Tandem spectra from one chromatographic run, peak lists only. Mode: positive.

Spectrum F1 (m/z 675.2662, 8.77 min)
431.1734 | 524; 457.1543 | 66; 471.1662 | 41; 472.1756 | 537; 496.1759 | 129; 497.1839 | 391; 500.1736 | 45; 503.1947 | 84; 504.2008 | 140; 514.1871 | 220; 515.1985 | 66; 524.1714 | 606; 528.2008 | 190; 529.2095 | 223; 530.2157 | 107; 531.2072 | 123; 553.2085 | 135; 554.1802 | 56; 556.1968 | 881; 557.2089 | 49; 569.2067 | 295; 570.2166 | 60; 572.2281 | 233; 587.2167 | 144; 597.2009 | 549; 600.2220 | 74; 601.2318 | 56; 604.2519 | 209; 629.2256 | 999; 632.2495 | 579; 633.2575 | 445; 643.2505 | 43; 675.2666 | 121

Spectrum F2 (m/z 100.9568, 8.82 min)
58.0286 | 75; 59.0602 | 999; 60.0442 | 300; 86.9156 | 45

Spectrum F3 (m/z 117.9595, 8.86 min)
58.0649 | 999; 59.0727 | 636

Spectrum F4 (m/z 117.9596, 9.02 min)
58.0649 | 999; 59.0727 | 644

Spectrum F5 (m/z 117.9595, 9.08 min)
58.0649 | 999; 59.0727 | 635

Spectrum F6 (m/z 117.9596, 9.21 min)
58.0649 | 999; 59.0727 | 621

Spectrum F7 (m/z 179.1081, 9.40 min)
55.9342 | 999; 57.0333 | 223; 96.9607 | 115; 114.9712 | 59; 128.9507 | 129

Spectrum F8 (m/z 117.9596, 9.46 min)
58.0653 | 999; 59.0731 | 600

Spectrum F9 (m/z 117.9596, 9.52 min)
58.0649 | 999; 59.0728 | 625

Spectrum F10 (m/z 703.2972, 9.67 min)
497.1909 | 247; 498.1943 | 64; 555.1962 | 42; 556.2041 | 188; 557.2128 | 160; 573.2362 | 52; 629.2319 | 110; 630.2426 | 223; 633.2645 | 108; 657.2661 | 999; 658.2739 | 724; 659.2742 | 86; 685.2972 | 653; 703.3076 | 894

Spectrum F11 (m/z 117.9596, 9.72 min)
58.0649 | 999; 59.0727 | 642

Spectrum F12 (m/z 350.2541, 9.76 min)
77.9705 | 41; 89.0594 | 52; 105.0729 | 369; 107.0525 | 57; 109.0314 | 207; 115.0939 | 140; 133.1043 | 999; 135.0831 | 187; 143.0888 | 320; 156.1209 | 49; 171.1203 | 234; 210.1136 | 42; 341.4002 | 41

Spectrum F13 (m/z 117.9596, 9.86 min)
58.0653 | 999; 59.0731 | 624

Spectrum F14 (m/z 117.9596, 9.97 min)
58.0653 | 999; 59.0731 | 637

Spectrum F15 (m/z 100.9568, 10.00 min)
58.0286 | 87; 59.0319 | 62; 59.0602 | 999; 60.0442 | 349

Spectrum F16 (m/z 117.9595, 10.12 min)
58.0653 | 999; 59.0732 | 639

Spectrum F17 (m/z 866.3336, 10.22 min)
147.0435 | 83; 175.0387 | 266; 207.0651 | 999; 229.0497 | 183; 341.1010 | 151; 373.1280 | 93; 383.1146 | 206; 454.1509 | 80; 486.1765 | 266

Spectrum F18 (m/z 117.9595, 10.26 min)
58.0649 | 999; 59.0728 | 643

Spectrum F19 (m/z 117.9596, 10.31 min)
58.0650 | 999; 59.0728 | 624

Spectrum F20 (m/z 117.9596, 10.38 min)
58.0650 | 999; 59.0728 | 636

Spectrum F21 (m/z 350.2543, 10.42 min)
87.0627 | 45; 91.0212 | 53; 105.0735 | 360; 107.0525 | 43; 109.0321 | 154; 115.0943 | 129; 128.0890 | 43; 133.1050 | 999; 135.0843 | 171; 143.0896 | 271; 156.1213 | 61; 171.1212 | 213

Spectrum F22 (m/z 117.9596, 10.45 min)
58.0650 | 999; 59.0729 | 639

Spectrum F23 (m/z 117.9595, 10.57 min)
58.0650 | 999; 59.0728 | 645

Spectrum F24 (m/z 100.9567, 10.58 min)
58.0286 | 79; 59.0601 | 999; 60.0441 | 345

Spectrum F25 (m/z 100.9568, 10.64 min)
58.0288 | 71; 59.0605 | 999; 60.0446 | 403

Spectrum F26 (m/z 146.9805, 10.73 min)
64.9278 | 999; 79.0550 | 73; 91.0551 | 49; 105.9549 | 140; 123.9658 | 73

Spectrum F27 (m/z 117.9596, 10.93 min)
58.0650 | 999; 59.0728 | 655

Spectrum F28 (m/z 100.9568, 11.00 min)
58.0287 | 57; 59.0320 | 50; 59.0602 | 999; 60.0442 | 313

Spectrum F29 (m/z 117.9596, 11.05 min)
58.0650 | 999; 59.0728 | 630; 76.9328 | 42; 95.0489 | 42

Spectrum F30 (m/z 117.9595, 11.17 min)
58.0649 | 999; 59.0727 | 624

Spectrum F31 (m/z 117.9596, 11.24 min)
58.0650 | 999; 59.0728 | 633

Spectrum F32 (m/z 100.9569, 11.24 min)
59.0602 | 999; 60.0442 | 299

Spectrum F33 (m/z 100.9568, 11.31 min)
58.0287 | 62; 59.0321 | 48; 59.0601 | 999; 60.0441 | 359

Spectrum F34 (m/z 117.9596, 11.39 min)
58.0650 | 999; 59.0728 | 608

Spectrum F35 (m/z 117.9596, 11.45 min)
58.0650 | 999; 59.0728 | 628

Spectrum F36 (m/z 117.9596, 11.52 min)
58.0649 | 999; 59.0728 | 639

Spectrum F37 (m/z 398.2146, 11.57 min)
81.0188 | 999; 81.0706 | 45; 88.0910 | 48; 94.0267 | 359; 108.0422 | 104; 115.9650 | 57; 122.0584 | 87; 136.0743 | 143; 150.0900 | 240; 179.9491 | 42; 192.1007 | 177; 194.1165 | 582; 210.1118 | 87

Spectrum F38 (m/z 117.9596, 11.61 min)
58.0649 | 999; 59.0727 | 621

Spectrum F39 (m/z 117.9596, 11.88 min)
58.0649 | 999; 59.0728 | 647; 95.0489 | 43

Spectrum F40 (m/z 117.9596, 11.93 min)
58.0649 | 999; 59.0727 | 661

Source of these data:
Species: Piper
Mass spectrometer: Orbitrap ID-X
Study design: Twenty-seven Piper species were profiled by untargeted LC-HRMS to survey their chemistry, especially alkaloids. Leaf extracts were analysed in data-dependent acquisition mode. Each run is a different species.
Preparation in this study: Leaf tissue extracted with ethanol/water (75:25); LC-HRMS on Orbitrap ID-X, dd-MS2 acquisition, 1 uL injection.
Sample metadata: method: LC-HRMS Orbitrap ID-X, dd-MS2, 1 uL injection; material: leaf; extract: ethanol/water 75:25
Data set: Piper Plants LC-HRMS Screening
Tags: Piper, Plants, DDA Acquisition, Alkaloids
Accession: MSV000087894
